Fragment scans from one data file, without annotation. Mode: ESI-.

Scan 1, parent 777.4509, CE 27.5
119.0489 11
121.0287 4
133.0642 4
323.2378 4
325.2538 48
341.2473 2
369.2437 100
370.2451 2
385.2395 4

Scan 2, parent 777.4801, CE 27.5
59.0124 6
71.0124 4
89.0229 3
101.0231 3
167.1067 12
195.1019 3
195.1383 9
223.1336 5
247.1701 5
253.0928 21
265.1809 75
275.2017 7
293.2123 100
294.2164 2
541.3900 3

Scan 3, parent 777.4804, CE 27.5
59.0123 4
71.0124 4
101.0231 4
111.0801 2
169.0861 11
183.1014 2
235.0823 8
253.0933 13
263.1654 7
277.2174 100
278.2210 3
281.1757 19

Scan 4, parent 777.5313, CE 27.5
279.2332 100
280.2367 2

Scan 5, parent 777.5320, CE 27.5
54.0426 2
78.9576 5
99.0801 8
106.0409 2
119.0489 12
121.0282 8
133.0651 3
197.1178 4
211.1334 3
231.1752 100
232.1787 6
243.1757 4
247.1717 3
249.1854 11
249.8578 2
277.2183 4
291.1958 4
309.2059 9
327.2687 16
343.2647 34
344.2684 4
345.2801 6
387.2542 56
388.2582 9
389.2698 95
390.2735 3
771.0605 2

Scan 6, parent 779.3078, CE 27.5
59.0123 12
61.9869 6
93.0333 12
102.0812 6
108.0203 13
109.0283 23
121.0280 17
123.0437 19
149.0232 14
151.0389 13
179.0342 100
209.0447 16
238.7887 7
241.1224 15
253.1234 51
283.1342 12
309.3552 8
331.1340 18
359.1291 30
361.1453 14
362.1534 19
374.1532 25
377.1756 70
389.1755 70
407.1853 51
651.4741 8
756.5989 9
779.3144 31

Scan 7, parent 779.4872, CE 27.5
93.0331 6
107.0489 38
119.0490 4
121.0280 9
323.2395 2
325.2542 16
343.2642 31
369.2437 36
370.2475 3
387.2544 100
779.4882 18

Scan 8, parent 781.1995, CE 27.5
109.0282 25
119.0490 4
121.0281 2
123.0437 2
129.0334 8
145.0285 6
146.0363 10
147.0441 100
159.0441 19
269.0821 59
313.0720 31

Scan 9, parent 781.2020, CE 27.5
78.9576 33
96.9682 100
439.0859 30

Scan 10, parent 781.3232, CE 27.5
59.0125 8
93.0333 7
96.9586 2
107.0488 3
109.0283 4
121.0282 13
123.0440 6
133.0281 3
149.0231 9
150.0313 4
151.0389 9
165.0191 4
177.0186 4
179.0341 100
191.0344 3
209.0450 29
265.1476 3
409.2028 9
781.3160 2

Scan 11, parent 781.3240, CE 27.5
59.0124 9
93.0331 5
96.9588 2
107.0490 3
109.0280 6
121.0282 16
123.0439 8
133.0286 3
135.0437 2
149.0232 8
150.0313 5
151.0391 9
161.0239 3
162.0318 2
165.0187 3
177.0181 5
179.0341 100
191.0340 3
209.0447 26
265.1486 2
311.1285 3
371.1520 2
379.1931 3
401.1622 2
409.2015 17

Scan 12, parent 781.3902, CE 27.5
121.0284 2
122.8931 5
214.9563 6
299.2383 8
391.1500 30
409.1605 34
435.1399 100
436.1424 2
745.4138 5

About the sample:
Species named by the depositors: Ginkgo biloba
Acquired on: Q Exactive
Data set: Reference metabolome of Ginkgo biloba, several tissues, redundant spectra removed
